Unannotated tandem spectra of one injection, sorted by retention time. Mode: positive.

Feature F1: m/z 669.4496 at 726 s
485.378: 26
549.490: 59
550.491: 51
551.502: 100
552.502: 50
572.475: 36
573.475: 40
575.499: 83
667.568: 46
669.455: 31

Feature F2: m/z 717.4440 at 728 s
216.916: 13
226.948: 18
437.210: 26
451.211: 12
461.200: 32
549.480: 15
577.518: 29
603.538: 13
673.402: 20
717.443: 100

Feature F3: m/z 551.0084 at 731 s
338.125: 47
339.286: 47
377.460: 100
416.978: 51
421.866: 54
430.971: 47
439.722: 53
467.130: 58
481.494: 43
549.480: 65

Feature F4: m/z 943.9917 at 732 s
183.125: 12
264.849: 7
324.917: 7
361.917: 7
362.934: 8
484.734: 9
550.924: 8
652.984: 7
683.635: 7
943.995: 100

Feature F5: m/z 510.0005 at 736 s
273.080: 50
330.982: 59
360.811: 58
386.477: 94
394.832: 63
403.771: 63
416.416: 61
424.473: 50
442.826: 65
451.489: 100

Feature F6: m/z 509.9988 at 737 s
207.102: 27
244.914: 27
250.940: 32
312.956: 29
368.976: 41
386.474: 60
395.479: 100
424.474: 36
431.961: 28
451.487: 36

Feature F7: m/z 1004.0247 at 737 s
210.964: 12
294.877: 12
324.226: 13
510.510: 12
649.641: 21
678.237: 11
794.462: 11
815.253: 11
943.993: 100
944.993: 33

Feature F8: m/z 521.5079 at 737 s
309.819: 44
321.970: 56
386.473: 47
395.487: 86
432.486: 93
433.484: 63
442.489: 41
451.238: 41
451.492: 100
480.483: 42

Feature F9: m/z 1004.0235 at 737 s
592.512: 12
680.774: 13
788.106: 12
793.406: 13
854.382: 15
877.372: 11
902.005: 11
943.989: 100
944.985: 18
966.962: 13

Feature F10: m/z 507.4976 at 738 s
290.994: 36
312.954: 40
339.975: 71
347.761: 42
373.958: 36
395.477: 68
424.480: 100
442.482: 35
451.490: 76
505.326: 32

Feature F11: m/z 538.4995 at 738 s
372.801: 86
375.457: 86
395.282: 82
408.125: 96
433.476: 89
444.256: 99
474.704: 100
485.321: 88
489.484: 89
521.865: 84

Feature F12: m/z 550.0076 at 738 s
224.942: 57
311.767: 53
321.935: 58
412.488: 67
420.244: 58
421.503: 71
431.499: 86
441.504: 53
454.246: 69
545.965: 100

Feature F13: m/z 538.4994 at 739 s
214.917: 91
368.786: 56
368.906: 54
390.249: 59
395.484: 100
405.254: 54
467.741: 58
480.490: 60
484.941: 62
525.692: 55

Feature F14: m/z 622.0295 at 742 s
395.768: 12
467.764: 11
468.897: 8
475.995: 12
477.992: 19
478.973: 12
532.072: 9
539.999: 16
558.023: 14
622.024: 100

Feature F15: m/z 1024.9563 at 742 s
849.564: 18
922.036: 25
923.025: 15
943.993: 15
983.914: 23
1001.936: 100
1002.948: 47
1003.936: 39
1005.970: 38
1013.928: 16

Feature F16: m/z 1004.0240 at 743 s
269.115: 7
276.986: 8
694.706: 9
735.696: 9
921.987: 10
922.027: 11
933.084: 7
943.992: 100
945.000: 21
1001.935: 8

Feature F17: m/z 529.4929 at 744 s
201.022: 47
327.775: 50
387.921: 51
395.488: 62
395.988: 63
442.021: 48
442.484: 100
451.497: 49
456.835: 50
522.655: 47

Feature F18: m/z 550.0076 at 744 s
240.173: 75
373.259: 92
376.454: 70
376.950: 74
406.474: 66
431.492: 63
470.985: 99
511.940: 63
526.995: 82
541.894: 100

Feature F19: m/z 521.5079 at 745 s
276.124: 38
299.786: 41
352.435: 37
354.803: 39
356.191: 58
424.477: 100
424.998: 49
451.480: 49
451.998: 55
498.499: 50

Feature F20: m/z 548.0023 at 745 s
370.906: 62
381.208: 58
384.726: 100
391.103: 62
416.300: 56
430.873: 62
433.474: 70
456.304: 69
459.976: 70
527.001: 61

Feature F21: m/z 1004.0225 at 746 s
415.301: 5
528.513: 6
684.168: 6
748.660: 6
813.492: 5
837.258: 5
852.126: 5
922.006: 12
943.992: 100
944.998: 33

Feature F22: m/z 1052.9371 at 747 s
341.419: 23
416.035: 21
442.997: 19
505.028: 27
742.426: 26
810.688: 23
922.008: 100
957.245: 23
1009.885: 24
1029.897: 19

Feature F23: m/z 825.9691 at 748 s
510.910: 12
525.796: 10
541.546: 11
569.169: 10
602.744: 11
625.397: 10
702.453: 12
725.489: 10
822.020: 19
825.968: 100

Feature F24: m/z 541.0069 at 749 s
256.956: 45
331.934: 48
411.815: 46
423.479: 42
424.473: 71
451.494: 100
452.482: 55
470.991: 48
480.483: 66
482.484: 41

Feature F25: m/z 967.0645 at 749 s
350.933: 18
363.051: 16
385.951: 18
435.266: 20
453.113: 26
697.765: 19
726.308: 28
759.777: 19
922.013: 100
923.013: 32

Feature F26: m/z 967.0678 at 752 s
395.406: 16
419.827: 25
433.407: 24
440.326: 20
501.902: 16
655.885: 16
725.642: 16
783.115: 18
922.009: 100
923.038: 28

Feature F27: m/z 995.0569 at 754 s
388.916: 8
425.946: 8
454.934: 7
515.502: 10
531.000: 12
669.791: 13
697.224: 7
814.095: 8
922.007: 100
923.012: 28

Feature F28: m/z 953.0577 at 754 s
253.181: 11
396.904: 18
442.472: 12
607.789: 15
611.269: 12
737.887: 13
807.660: 16
902.028: 14
922.012: 100
923.016: 22

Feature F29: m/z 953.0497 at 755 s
387.069: 9
405.002: 12
439.493: 13
442.478: 13
590.800: 16
658.961: 14
815.921: 13
922.004: 100
922.199: 10
922.996: 21

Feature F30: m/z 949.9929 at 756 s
721.056: 14
737.312: 18
801.202: 13
836.961: 14
922.004: 100
923.041: 14
940.972: 20
941.994: 15
946.000: 36
947.007: 16

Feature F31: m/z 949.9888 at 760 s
380.369: 8
399.943: 10
451.498: 10
580.794: 8
582.776: 9
671.791: 11
775.513: 11
790.007: 7
903.028: 8
922.002: 100

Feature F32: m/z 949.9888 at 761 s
345.113: 13
382.974: 12
451.490: 12
480.476: 13
637.718: 12
677.148: 12
792.455: 15
808.004: 15
922.017: 100
923.019: 49

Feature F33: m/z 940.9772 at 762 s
436.393: 100
450.886: 64
451.486: 67
488.999: 67
512.862: 78
562.831: 72
652.775: 70
654.862: 54
702.615: 63
756.941: 92

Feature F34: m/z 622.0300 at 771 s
348.882: 7
353.967: 8
366.130: 8
367.917: 7
393.969: 11
410.735: 6
477.983: 6
540.010: 20
581.105: 8
622.028: 100

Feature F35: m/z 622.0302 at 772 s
245.936: 6
364.815: 5
391.983: 5
457.977: 7
460.826: 5
477.988: 14
478.391: 5
500.869: 7
540.015: 12
622.026: 100

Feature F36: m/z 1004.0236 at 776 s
297.878: 7
434.509: 7
446.528: 9
590.735: 8
747.854: 8
845.057: 10
922.003: 18
943.992: 100
944.998: 25
946.000: 8

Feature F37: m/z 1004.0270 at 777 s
625.011: 11
693.323: 11
758.181: 17
764.974: 11
776.651: 19
792.615: 16
921.998: 13
943.987: 100
944.163: 10
944.996: 15

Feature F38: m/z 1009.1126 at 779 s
486.770: 20
515.802: 17
575.875: 21
733.548: 19
792.218: 17
823.977: 20
922.003: 100
944.030: 32
945.003: 18
1005.969: 39

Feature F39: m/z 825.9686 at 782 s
475.939: 11
533.028: 10
572.980: 12
574.880: 12
625.798: 13
665.541: 15
671.273: 12
678.792: 12
822.021: 14
825.971: 100

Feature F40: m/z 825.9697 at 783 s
396.914: 14
406.967: 13
408.879: 12
454.808: 12
521.761: 13
568.784: 16
575.919: 10
630.687: 15
690.007: 13
825.959: 100

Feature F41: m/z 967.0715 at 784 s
479.818: 14
529.066: 8
541.006: 9
627.064: 19
735.871: 9
747.800: 9
778.565: 11
850.862: 10
922.022: 100
922.980: 9

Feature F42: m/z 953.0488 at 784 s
480.481: 14
501.931: 22
517.000: 20
520.894: 14
697.682: 18
766.540: 21
840.876: 15
922.006: 100
922.109: 15
923.024: 57

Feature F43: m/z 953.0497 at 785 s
431.077: 6
507.491: 9
549.904: 6
631.808: 6
675.695: 6
765.432: 6
805.530: 6
810.750: 6
922.012: 100
923.025: 16

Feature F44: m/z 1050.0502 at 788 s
468.888: 10
487.986: 9
661.940: 11
789.995: 8
815.100: 16
922.014: 100
923.015: 21
953.040: 8
1029.896: 9
1029.941: 9

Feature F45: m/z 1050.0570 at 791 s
324.738: 13
365.001: 15
810.869: 13
845.989: 12
920.790: 11
922.006: 100
923.005: 16
977.973: 14
1014.953: 11
1047.986: 11

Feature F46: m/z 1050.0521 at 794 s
239.126: 12
733.745: 14
849.012: 11
881.978: 13
911.454: 13
922.010: 100
923.006: 25
1011.922: 24
1013.880: 11
1047.937: 14

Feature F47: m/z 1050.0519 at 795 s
218.005: 9
323.248: 8
463.835: 8
696.928: 9
796.797: 7
922.002: 100
923.022: 14
1013.907: 9
1029.918: 12
1048.011: 7

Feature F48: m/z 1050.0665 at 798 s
586.780: 16
628.729: 15
692.464: 16
729.996: 16
831.371: 24
921.880: 16
922.011: 100
1010.966: 15
1011.942: 19
1048.010: 28

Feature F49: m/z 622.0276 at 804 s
341.951: 6
473.995: 6
477.990: 9
478.846: 6
483.179: 6
525.008: 6
540.007: 19
549.178: 6
558.011: 8
622.024: 100

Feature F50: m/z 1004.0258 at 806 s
249.115: 10
388.383: 10
533.994: 10
627.208: 8
708.568: 8
738.015: 7
922.006: 21
943.991: 100
944.993: 31
945.124: 9

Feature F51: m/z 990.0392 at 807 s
265.139: 10
442.990: 12
590.111: 13
643.010: 14
647.554: 12
650.160: 14
740.705: 15
762.890: 12
922.012: 100
940.659: 13

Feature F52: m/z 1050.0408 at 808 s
241.100: 13
413.862: 21
488.651: 13
707.942: 14
845.936: 13
921.908: 17
922.004: 100
923.007: 34
989.970: 13
1011.892: 15

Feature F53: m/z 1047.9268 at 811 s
403.019: 12
547.511: 24
588.882: 15
608.674: 11
646.806: 18
649.926: 10
667.751: 11
922.019: 100
923.019: 38
927.776: 12

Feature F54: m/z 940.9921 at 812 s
256.965: 90
424.481: 85
442.475: 86
472.851: 100
511.862: 85
538.820: 86
538.913: 87
604.734: 75
669.281: 91
818.149: 77

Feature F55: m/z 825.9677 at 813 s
475.909: 15
503.665: 16
515.112: 14
532.103: 16
556.967: 20
560.748: 13
565.687: 13
614.855: 22
695.895: 13
825.958: 100

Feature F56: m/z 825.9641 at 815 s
197.959: 12
446.735: 16
475.922: 12
581.841: 10
590.849: 11
616.895: 10
639.762: 12
661.876: 12
665.713: 10
825.968: 100

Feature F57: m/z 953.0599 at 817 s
348.931: 14
424.987: 8
584.911: 5
692.809: 8
705.109: 6
705.214: 8
798.579: 8
922.011: 100
922.154: 6
923.005: 27

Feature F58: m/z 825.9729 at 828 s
470.935: 9
494.739: 10
513.044: 10
566.831: 12
569.931: 12
576.816: 10
618.974: 13
732.772: 9
822.039: 17
825.962: 100

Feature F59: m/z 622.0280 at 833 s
331.955: 9
335.943: 8
451.174: 6
476.002: 17
477.984: 22
540.011: 14
541.004: 7
560.030: 8
580.356: 9
622.033: 100

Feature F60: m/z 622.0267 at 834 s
292.228: 5
309.189: 5
370.918: 6
388.890: 6
480.487: 7
491.205: 6
534.830: 7
540.000: 19
559.026: 6
622.028: 100

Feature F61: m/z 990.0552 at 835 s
202.893: 13
373.407: 18
495.003: 12
522.719: 10
578.783: 9
706.230: 11
771.740: 9
786.823: 10
796.869: 10
922.010: 100

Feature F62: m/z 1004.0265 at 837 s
191.008: 15
278.074: 12
462.975: 13
477.827: 12
690.817: 14
839.500: 12
882.010: 12
922.006: 19
943.992: 100
945.012: 15

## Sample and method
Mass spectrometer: maXis
This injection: run type: standard; method: C18 reversed phase, ESI, maXis Q-TOF
Dataset: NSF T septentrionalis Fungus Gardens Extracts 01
